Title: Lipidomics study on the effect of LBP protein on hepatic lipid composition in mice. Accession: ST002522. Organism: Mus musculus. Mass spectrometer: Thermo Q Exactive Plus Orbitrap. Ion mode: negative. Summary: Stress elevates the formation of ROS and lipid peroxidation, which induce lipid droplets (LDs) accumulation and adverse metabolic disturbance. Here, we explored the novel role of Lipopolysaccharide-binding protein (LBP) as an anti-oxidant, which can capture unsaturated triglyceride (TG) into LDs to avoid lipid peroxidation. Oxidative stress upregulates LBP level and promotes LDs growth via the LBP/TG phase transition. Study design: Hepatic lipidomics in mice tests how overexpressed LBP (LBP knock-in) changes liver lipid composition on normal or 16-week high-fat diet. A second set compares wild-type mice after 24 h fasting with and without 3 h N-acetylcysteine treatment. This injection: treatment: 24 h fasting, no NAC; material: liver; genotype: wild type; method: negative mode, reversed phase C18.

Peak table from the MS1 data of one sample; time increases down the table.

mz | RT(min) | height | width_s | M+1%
694.2892 | 14.31 | 2.7e5 | 7 | -
724.6435 | 14.31 | 1.9e5 | 7 | -
656.8859 | 14.31 | 1.0e5 | 15 | -
536.8849 | 14.31 | 1.0e5 | 10 | -
468.8957 | 14.31 | 9.6e4 | 11 | -
752.5963 | 14.31 | 9.4e4 | 8 | -
446.9059 | 14.31 | 9.3e4 | 28 | -
335.0512 | 14.31 | 7.6e4 | 24 | -
202.1536 | 14.31 | 7.2e4 | 10 | -
254.9166 | 14.31 | 6.3e4 | 9 | -
731.5558 | 14.33 | 3.7e5 | 8 | 42
942.8156 | 14.33 | 3.3e5 | 7 | 62
789.5602 | 14.33 | 2.4e5 | 7 | -
914.7838 | 14.33 | 2.1e5 | 7 | 64
732.6622 | 14.33 | 1.8e5 | 11 | -
721.6329 | 14.33 | 1.5e5 | 4 | -
242.9432 | 14.33 | 1.5e5 | 11 | -
707.6106 | 14.33 | 1.4e5 | 10 | -
310.9306 | 14.33 | 1.2e5 | 8 | -
301.2241 | 14.33 | 1.2e5 | 9 | -
510.8817 | 14.33 | 1.1e5 | 8 | -
582.8815 | 14.33 | 1.1e5 | 10 | -
442.8935 | 14.33 | 9.6e4 | 11 | -
780.6702 | 14.33 | 9.3e4 | 10 | -
211.1335 | 14.33 | 7.0e4 | 115 | -
793.5557 | 14.35 | 2.8e5 | 11 | 44
303.2328 | 14.35 | 2.0e5 | 429 | -
306.9190 | 14.35 | 1.4e5 | 12 | -
227.1285 | 14.35 | 1.3e5 | 410 | -
748.5566 | 14.35 | 1.2e5 | 8 | -
748.6474 | 14.35 | 1.1e5 | 8 | -
223.0972 | 14.35 | 1.1e5 | 14 | -
724.8710 | 14.35 | 9.3e4 | 10 | -
213.1129 | 14.35 | 9.2e4 | 429 | -
878.5915 | 14.35 | 9.2e4 | 84 | -
283.2641 | 14.35 | 7.0e4 | 175 | -
219.0869 | 14.35 | 6.8e4 | 18 | -
443.3014 | 14.35 | 6.3e4 | 63 | -
261.1342 | 14.38 | 9.1e4 | 443 | -
241.1079 | 14.38 | 5.8e4 | 14 | -
1037.7806 | 14.42 | 1.1e5 | 7 | 70
988.7752 | 14.42 | 9.2e4 | 7 | 62
681.6228 | 14.42 | 6.5e4 | 13 | -
720.6548 | 14.45 | 2.1e5 | 6 | 50
698.6128 | 14.45 | 1.8e5 | 6 | 47
1011.7650 | 14.45 | 8.4e4 | 8 | -
886.5540 | 14.45 | 7.4e4 | 89 | -
1056.8039 | 14.49 | 6.8e4 | 6 | 82
794.6226 | 14.54 | 8.8e5 | 7 | 62
435.8939 | 14.54 | 1.2e5 | 20 | 19
361.1634 | 14.54 | 9.0e4 | 17 | 18
503.8815 | 14.54 | 7.3e4 | 16 | -
238.9314 | 14.54 | 7.1e4 | 31 | -
396.8908 | 14.54 | 5.7e4 | 18 | -
333.1352 | 14.54 | 5.4e4 | 34 | -
722.6674 | 14.56 | 8.2e4 | 6 | -
362.9407 | 14.56 | 5.6e4 | 18 | -
1419.9325 | 14.61 | 1.3e5 | 31 | 93
700.6211 | 14.64 | 2.5e5 | 6 | -
776.6390 | 14.64 | 2.1e5 | 6 | 55
686.6239 | 14.66 | 1.1e6 | 6 | 50
713.6417 | 14.66 | 5.9e5 | 6 | 45
810.6289 | 14.66 | 4.1e5 | 6 | 59
764.6388 | 14.66 | 3.9e5 | 10 | 51
666.6416 | 14.66 | 1.9e5 | 7 | 47
650.6456 | 14.66 | 7.2e4 | 7 | -
735.6621 | 14.66 | 7.1e4 | 6 | -
778.5604 | 14.66 | 5.8e4 | 16 | 54
294.9503 | 14.68 | 7.8e4 | 31 | -
740.6783 | 14.71 | 1.1e5 | 7 | 50
839.6559 | 14.71 | 5.5e4 | 6 | -
215.0210 | 14.73 | 6.6e4 | 59 | -
1445.9484 | 14.75 | 6.6e5 | 28 | 87
892.7409 | 14.75 | 2.8e5 | 6 | 58
1467.9293 | 14.75 | 1.4e5 | 23 | 100
1032.8016 | 14.75 | 1.2e5 | 6 | 75
725.6419 | 14.78 | 1.1e6 | 6 | 48
822.6295 | 14.78 | 9.0e5 | 6 | 65
776.6391 | 14.78 | 6.2e5 | 6 | 52
1517.9468 | 14.78 | 2.6e5 | 11 | 89
662.6462 | 14.78 | 1.1e5 | 6 | -
747.6620 | 14.78 | 1.1e5 | 6 | 53
1585.9348 | 14.78 | 8.2e4 | 10 | 88
742.5729 | 14.78 | 7.7e4 | 6 | -
747.4792 | 14.78 | 6.2e4 | 7 | 76
985.7973 | 14.85 | 1.0e5 | 7 | 67
1433.9506 | 14.85 | 7.4e4 | 13 | 81
1011.8138 | 14.90 | 5.4e4 | 6 | -
1369.9183 | 14.92 | 6.6e4 | 14 | 78
1417.9154 | 14.94 | 1.2e5 | 8 | 83
1561.9342 | 14.94 | 7.7e4 | 7 | 80
1520.9653 | 14.94 | 7.2e4 | 8 | 149
1395.9334 | 14.97 | 7.4e5 | 11 | 86
1493.9466 | 14.97 | 2.9e5 | 7 | 92
1511.9190 | 14.97 | 2.0e5 | 7 | 87
299.9189 | 14.97 | 1.8e5 | 37 | 15
1579.9071 | 14.97 | 8.5e4 | 6 | 75
207.1385 | 14.97 | 8.4e4 | 127 | -
1443.9320 | 14.99 | 9.7e5 | 6 | 84
355.4873 | 14.99 | 8.0e4 | 8 | 39
1013.7798 | 14.99 | 8.0e4 | 6 | -
355.7382 | 14.99 | 7.2e4 | 10 | -
868.7403 | 15.01 | 1.2e5 | 7 | -
1448.1780 | 15.06 | 2.6e5 | 14 | 89
710.6672 | 15.06 | 2.0e5 | 5 | 72
1185.8345 | 15.06 | 1.2e5 | 8 | 145
1531.9184 | 15.06 | 5.4e4 | 14 | 98
361.9907 | 15.08 | 5.0e5 | 11 | 41
362.2416 | 15.08 | 4.6e5 | 11 | -
680.6562 | 15.08 | 4.0e5 | 7 | 46
1447.7495 | 15.08 | 2.4e5 | 11 | 84
301.2207 | 15.08 | 2.0e5 | 6 | -
362.0053 | 15.08 | 1.9e5 | 11 | 38
362.2561 | 15.08 | 1.7e5 | 11 | -
710.4713 | 15.08 | 1.3e5 | 18 | 86
818.7260 | 15.08 | 9.6e4 | 6 | 49
1485.9166 | 15.08 | 9.5e4 | 20 | 92
491.3593 | 15.08 | 8.7e4 | 111 | -
1447.6889 | 15.08 | 8.7e4 | 11 | 102
1448.2392 | 15.08 | 8.5e4 | 13 | 235
362.7434 | 15.08 | 6.8e4 | 11 | -
328.2362 | 15.08 | 5.4e4 | 325 | -
1547.8900 | 15.11 | 5.6e4 | 18 | -
214.9972 | 15.11 | 5.4e4 | 47 | -
1211.3485 | 15.13 | 1.0e5 | 6 | -
1211.8507 | 15.13 | 7.1e4 | 6 | -
1160.8340 | 15.13 | 5.8e4 | 17 | 150
722.6674 | 15.15 | 9.7e5 | 7 | 51
1186.8405 | 15.15 | 1.3e5 | 10 | -
844.7401 | 15.18 | 6.2e5 | 6 | 49
917.7249 | 15.18 | 6.0e4 | 10 | -
1497.9765 | 15.20 | 7.8e5 | 14 | 82
1519.9624 | 15.20 | 6.8e4 | 11 | 81
368.4946 | 15.20 | 6.5e4 | 16 | 43
748.4876 | 15.20 | 5.4e4 | 9 | 67
243.1963 | 15.22 | 7.9e4 | 370 | -
1495.9623 | 15.25 | 5.3e5 | 17 | 94
1563.9513 | 15.25 | 5.5e4 | 14 | 93
1435.9663 | 15.27 | 2.9e5 | 11 | 83
1537.9353 | 15.27 | 2.1e5 | 24 | 81
1523.9916 | 15.27 | 8.7e4 | 14 | 113
1499.9920 | 15.32 | 5.4e5 | 24 | 83
301.2247 | 15.32 | 8.3e4 | 4 | -
736.4869 | 15.34 | 3.3e5 | 6 | 103
1173.8373 | 15.34 | 1.2e5 | 8 | 164
1198.8484 | 15.34 | 1.1e5 | 7 | 146
710.9730 | 15.34 | 8.1e4 | 8 | -
749.4936 | 15.34 | 8.1e4 | 4 | -
1521.9725 | 15.34 | 7.4e4 | 13 | 73
1461.9788 | 15.34 | 6.5e4 | 13 | 73
1211.8531 | 15.34 | 6.4e4 | 6 | 168
248.9217 | 15.34 | 5.7e4 | 8 | -
299.9189 | 15.36 | 1.4e5 | 11 | -
367.9063 | 15.36 | 6.0e4 | 11 | -
248.9608 | 15.36 | 5.5e4 | 8 | -
1397.9493 | 15.39 | 5.9e5 | 11 | 81
1445.9479 | 15.39 | 5.1e5 | 7 | 82
724.6827 | 15.39 | 7.8e4 | 8 | -
1075.8214 | 15.39 | 6.2e4 | 6 | -
1526.0081 | 15.39 | 5.7e4 | 14 | 59
1149.8396 | 15.43 | 1.4e5 | 11 | 122
1539.9458 | 15.43 | 1.0e5 | 32 | 89
215.0216 | 15.43 | 6.5e4 | 18 | -
1450.1933 | 15.46 | 1.4e5 | 13 | 91
362.5092 | 15.46 | 1.1e5 | 13 | 37
362.4945 | 15.48 | 2.9e5 | 13 | 41
1174.8472 | 15.48 | 2.7e5 | 13 | 161
362.7455 | 15.48 | 2.5e5 | 11 | -
1449.7644 | 15.48 | 1.6e5 | 11 | 78
846.7569 | 15.48 | 1.1e5 | 4 | 52
1013.8292 | 15.48 | 1.1e5 | 5 | 49
362.7600 | 15.48 | 8.7e4 | 11 | -
1488.9366 | 15.48 | 6.1e4 | 14 | -
1162.8469 | 15.50 | 4.2e5 | 8 | 141
711.4791 | 15.50 | 2.3e5 | 14 | 84
1161.8366 | 15.50 | 1.2e5 | 11 | 160
1187.8539 | 15.53 | 9.7e5 | 7 | 150
737.4944 | 15.53 | 5.7e5 | 15 | 104
1652.2294 | 15.53 | 6.9e4 | 7 | -
749.9953 | 15.53 | 6.5e4 | 17 | -
1186.8446 | 15.55 | 1.7e5 | 13 | 182
301.2227 | 15.55 | 1.4e5 | 8 | -
847.6831 | 15.57 | 2.5e5 | 6 | 62
280.2361 | 15.57 | 5.4e4 | 358 | -
1199.8533 | 15.60 | 3.1e5 | 6 | 120
873.6985 | 15.60 | 1.8e5 | 6 | 59
1199.3491 | 15.60 | 1.2e5 | 4 | -
820.7410 | 15.62 | 4.9e5 | 6 | 58
1437.9790 | 15.62 | 1.5e5 | 11 | 77
846.7562 | 15.65 | 3.9e5 | 7 | 53
1502.0075 | 15.65 | 2.3e5 | 20 | 76
919.7429 | 15.65 | 1.8e5 | 8 | 54
208.0646 | 15.67 | 2.7e5 | 46 | 11
1463.9973 | 15.67 | 1.4e5 | 11 | 98
750.5016 | 15.67 | 6.4e4 | 13 | 66
248.9609 | 15.69 | 6.6e4 | 12 | -
1175.8536 | 15.74 | 4.1e5 | 10 | 124
872.7714 | 15.74 | 1.2e5 | 6 | 59
390.8702 | 15.76 | 4.8e5 | 46 | 28
1051.8193 | 15.76 | 8.2e4 | 7 | 56
1399.9641 | 15.79 | 3.0e5 | 12 | 90
301.2182 | 15.79 | 8.8e4 | 7 | -
1189.3641 | 15.81 | 5.1e5 | 8 | 94
1201.8688 | 15.81 | 3.9e5 | 6 | 123
1214.8772 | 15.81 | 1.3e5 | 8 | 112
363.2496 | 15.81 | 6.2e4 | 8 | -
712.4867 | 15.83 | 4.6e5 | 15 | 77
899.7145 | 15.83 | 3.3e5 | 5 | 76
699.4783 | 15.83 | 6.9e4 | 17 | 110
925.7312 | 15.85 | 2.1e5 | 7 | 61
1150.8467 | 15.85 | 1.2e5 | 10 | 121
1504.0220 | 15.85 | 8.6e4 | 22 | -
216.0062 | 15.85 | 8.3e4 | 53 | -
738.5025 | 15.88 | 7.3e5 | 14 | 90
1163.8536 | 15.88 | 3.3e5 | 12 | 119
1178.3699 | 15.88 | 2.6e5 | 29 | -
923.7360 | 15.88 | 1.4e5 | 5 | 56
1604.7286 | 15.88 | 6.6e4 | 4 | -
362.8753 | 15.90 | 4.5e5 | 46 | 23
229.9369 | 15.90 | 2.7e5 | 60 | -
751.5106 | 15.90 | 7.7e4 | 11 | 81
404.9222 | 15.90 | 7.4e4 | 62 | -
710.4716 | 15.90 | 6.9e4 | 22 | -
232.9310 | 15.92 | 5.1e5 | 60 | 19
1000.8356 | 15.92 | 1.2e5 | 6 | -
229.1442 | 15.92 | 8.6e4 | 382 | -
1505.0288 | 15.92 | 7.0e4 | 19 | -
1189.8690 | 15.94 | 3.6e5 | 10 | 103
1177.8661 | 15.94 | 3.5e5 | 19 | -
947.7353 | 15.94 | 1.5e5 | 6 | 61
1175.3486 | 15.94 | 9.3e4 | 10 | 226
973.7516 | 15.94 | 8.4e4 | 7 | 75
849.6982 | 15.99 | 4.6e5 | 6 | 58
823.6834 | 15.99 | 6.9e4 | 7 | 40
1119.9044 | 15.99 | 6.3e4 | 10 | 59
875.7140 | 16.02 | 1.3e5 | 8 | 58
1093.8902 | 16.02 | 5.5e4 | 11 | -
1466.0113 | 16.04 | 6.3e4 | 11 | 78
233.9296 | 16.06 | 1.6e5 | 59 | -
976.8339 | 16.06 | 8.8e4 | 5 | 52
1470.9495 | 16.06 | 8.2e4 | 8 | -
248.9217 | 16.06 | 8.2e4 | 38 | -
831.6603 | 16.06 | 7.3e4 | 5 | -
245.9834 | 16.06 | 6.8e4 | 57 | -
315.2538 | 16.06 | 6.2e4 | 303 | -
1427.9951 | 16.08 | 9.6e5 | 11 | 80
1401.9796 | 16.08 | 5.1e5 | 11 | 83
848.7722 | 16.08 | 2.3e5 | 4 | 51
1191.3773 | 16.08 | 1.8e5 | 17 | 100
221.9024 | 16.08 | 9.9e4 | 26 | -
1204.3852 | 16.08 | 8.7e4 | 17 | -
1204.8895 | 16.08 | 5.8e4 | 18 | -
1165.8689 | 16.11 | 2.6e5 | 11 | 77
1178.8752 | 16.11 | 2.5e5 | 10 | 98
700.4868 | 16.11 | 1.4e5 | 20 | 92
216.0061 | 16.11 | 7.1e4 | 17 | -
874.7881 | 16.11 | 6.8e4 | 6 | 68
949.7505 | 16.13 | 1.2e5 | 10 | 78
257.1756 | 16.13 | 5.5e4 | 384 | -
952.8347 | 16.16 | 3.5e5 | 6 | 58
713.4945 | 16.16 | 3.0e5 | 18 | 92
1456.0164 | 16.16 | 2.5e5 | 13 | 32
740.0114 | 16.16 | 1.2e5 | 18 | -
900.8033 | 16.16 | 9.4e4 | 6 | 71
926.8195 | 16.16 | 8.5e4 | 8 | 50
727.5070 | 16.18 | 1.2e5 | 34 | -
1482.0310 | 16.18 | 7.9e4 | 11 | -
1152.3561 | 16.22 | 9.5e4 | 8 | 157
1140.8608 | 16.22 | 9.0e4 | 7 | 92
925.7512 | 16.25 | 2.6e5 | 7 | 64
899.7356 | 16.25 | 2.5e5 | 6 | 67
1002.8508 | 16.30 | 3.2e5 | 6 | 77
1167.3773 | 16.30 | 9.0e4 | 21 | -
1095.9061 | 16.32 | 1.9e5 | 7 | 80
976.8351 | 16.32 | 1.9e5 | 4 | 78
949.7515 | 16.32 | 1.5e5 | 6 | 63
1121.9214 | 16.32 | 1.4e5 | 9 | 71
1177.3638 | 16.32 | 1.3e5 | 6 | 120
1154.8751 | 16.32 | 9.1e4 | 18 | -
1189.8687 | 16.32 | 7.1e4 | 10 | 89
1175.8554 | 16.32 | 6.0e4 | 4 | -
701.4944 | 16.34 | 2.5e5 | 8 | 65
1069.8904 | 16.34 | 2.2e5 | 7 | 62
1403.9947 | 16.39 | 4.1e5 | 14 | 76
714.5035 | 16.39 | 1.8e5 | 16 | -
1004.8634 | 16.39 | 1.0e5 | 7 | 70
1474.9835 | 16.39 | 7.8e4 | 16 | -
1167.8814 | 16.39 | 6.3e4 | 25 | 113
1430.0091 | 16.41 | 2.6e5 | 13 | 64
978.8499 | 16.41 | 2.2e5 | 6 | 76
1190.8757 | 16.41 | 8.9e4 | 13 | 114
1192.3863 | 16.41 | 7.0e4 | 13 | 58
216.0061 | 16.41 | 6.5e4 | 20 | -
1180.3853 | 16.41 | 6.2e4 | 16 | 121
834.5283 | 16.41 | 6.0e4 | 14 | -
1456.0233 | 16.44 | 1.8e5 | 14 | 65
951.7657 | 16.44 | 8.6e4 | 10 | 62
341.1089 | 16.44 | 5.5e4 | 61 | -
928.8350 | 16.46 | 5.9e5 | 9 | 62
387.1145 | 16.46 | 1.0e5 | 80 | -
715.0037 | 16.46 | 8.0e4 | 21 | -
952.8344 | 16.46 | 7.2e4 | 4 | -
1155.3791 | 16.46 | 6.5e4 | 26 | 79
802.5612 | 16.48 | 9.0e5 | 6 | 48
790.5398 | 16.48 | 4.3e5 | 11 | -
742.5399 | 16.48 | 3.9e5 | 6 | 41
692.6205 | 16.48 | 2.9e5 | 6 | 56
857.6757 | 16.48 | 2.5e5 | 6 | 55
763.5117 | 16.48 | 2.5e5 | 11 | -
764.5222 | 16.48 | 2.0e5 | 6 | 35
902.8189 | 16.48 | 2.0e5 | 7 | 67
788.5233 | 16.48 | 1.8e5 | 6 | -
990.8507 | 16.48 | 1.7e5 | 6 | 63
694.6353 | 16.48 | 1.6e5 | 11 | 43
832.6057 | 16.48 | 1.4e5 | 6 | 42
831.6606 | 16.48 | 1.4e5 | 10 | 52
859.6901 | 16.48 | 1.3e5 | 11 | 35
666.6048 | 16.48 | 1.2e5 | 11 | 52
876.8033 | 16.48 | 1.2e5 | 6 | -
852.5714 | 16.48 | 1.2e5 | 11 | -
740.5166 | 16.48 | 9.8e4 | 30 | 36
728.0117 | 16.48 | 9.6e4 | 8 | -
792.5507 | 16.48 | 9.6e4 | 11 | -
856.6022 | 16.48 | 9.0e4 | 19 | -
879.5957 | 16.48 | 7.6e4 | 11 | 52
778.5610 | 16.48 | 6.6e4 | 11 | -
806.5863 | 16.48 | 6.5e4 | 10 | -
690.6042 | 16.48 | 6.2e4 | 11 | -
680.6206 | 16.48 | 6.0e4 | 13 | -
361.1633 | 16.48 | 5.7e4 | 16 | -
207.1022 | 16.51 | 5.4e4 | 370 | -
901.7511 | 16.58 | 3.2e5 | 6 | 60
927.7671 | 16.58 | 2.1e5 | 6 | 57
405.2676 | 16.58 | 1.1e5 | 14 | 28
715.5101 | 16.63 | 8.7e4 | 14 | -
778.5610 | 16.63 | 7.3e4 | 21 | 47
802.5612 | 16.65 | 1.0e6 | 11 | 48
826.5613 | 16.65 | 5.2e5 | 11 | 58
850.5611 | 16.65 | 4.8e5 | 14 | 54
804.5753 | 16.65 | 4.3e5 | 11 | 42
830.5925 | 16.65 | 3.3e5 | 11 | 52
1123.9368 | 16.65 | 2.6e5 | 7 | 67
791.5433 | 16.65 | 2.0e5 | 16 | -
788.5230 | 16.65 | 1.3e5 | 13 | 57
762.5084 | 16.67 | 5.7e5 | 16 | 46
1004.8666 | 16.67 | 4.8e5 | 6 | 74
1097.9216 | 16.67 | 3.8e5 | 6 | 75
854.5924 | 16.67 | 3.3e5 | 11 | 42
885.5506 | 16.67 | 3.0e5 | 11 | 54
878.5921 | 16.67 | 1.4e5 | 14 | 53
916.8348 | 16.67 | 7.8e4 | 7 | 66
942.8503 | 16.72 | 1.6e5 | 6 | 66
221.1179 | 16.75 | 6.7e4 | 406 | -
338.1972 | 16.75 | 6.7e4 | 88 | -
1449.9780 | 16.77 | 3.9e5 | 16 | 69
1447.9651 | 16.77 | 2.8e5 | 16 | 89
316.9477 | 16.77 | 1.6e5 | 9 | -
1427.9947 | 16.77 | 9.1e4 | 14 | 79
243.1599 | 16.77 | 8.3e4 | 303 | -
1425.9799 | 16.77 | 7.5e4 | 14 | 82
1423.9629 | 16.77 | 6.5e4 | 16 | -
242.9432 | 16.77 | 5.6e4 | 60 | -
904.8348 | 16.79 | 1.0e6 | 4 | 63
248.9611 | 16.79 | 2.7e5 | 9 | -
361.1633 | 16.79 | 1.3e5 | 10 | 25
980.8667 | 16.79 | 1.1e5 | 9 | -
1473.9776 | 16.79 | 8.7e4 | 13 | 75
222.8777 | 16.79 | 6.6e4 | 59 | -
834.5280 | 16.79 | 6.0e4 | 13 | 49
384.9354 | 16.79 | 5.4e4 | 7 | -
249.9777 | 16.86 | 4.4e5 | 96 | -
903.7668 | 16.86 | 1.3e5 | 4 | -
929.7826 | 16.89 | 7.9e4 | 7 | 72
257.0514 | 16.94 | 8.6e4 | 72 | -
216.0061 | 16.94 | 6.8e4 | 29 | -
344.1353 | 16.94 | 6.5e4 | 91 | -
228.1601 | 16.94 | 6.3e4 | 367 | -
230.0490 | 16.94 | 5.6e4 | 58 | -
918.8507 | 16.96 | 3.8e5 | 6 | 67
944.8664 | 16.96 | 2.3e5 | 6 | 58
1125.9533 | 16.96 | 1.9e5 | 6 | 79
256.9549 | 16.96 | 6.7e4 | 57 | -
294.1789 | 16.98 | 2.0e5 | 296 | 10
345.1042 | 16.98 | 6.3e4 | 86 | -
248.9611 | 17.03 | 2.7e5 | 53 | -
1475.9918 | 17.05 | 8.2e4 | 63 | 68
834.5284 | 17.05 | 6.9e4 | 80 | -
958.8820 | 17.08 | 8.9e5 | 6 | 68
922.8369 | 17.08 | 1.3e5 | 4 | -
948.8526 | 17.08 | 9.2e4 | 6 | -
384.9352 | 17.08 | 9.1e4 | 47 | -
810.5298 | 17.08 | 7.2e4 | 70 | 50
452.9227 | 17.08 | 6.0e4 | 9 | -
1185.7359 | 17.08 | 5.9e4 | 115 | -
316.9477 | 17.10 | 2.1e5 | 34 | -
377.2728 | 17.13 | 1.6e5 | 63 | -
299.0986 | 17.15 | 1.9e5 | 85 | -
242.1759 | 17.15 | 1.4e5 | 99 | -
254.1244 | 17.15 | 7.0e4 | 58 | -
361.1633 | 17.17 | 1.5e5 | 24 | 17
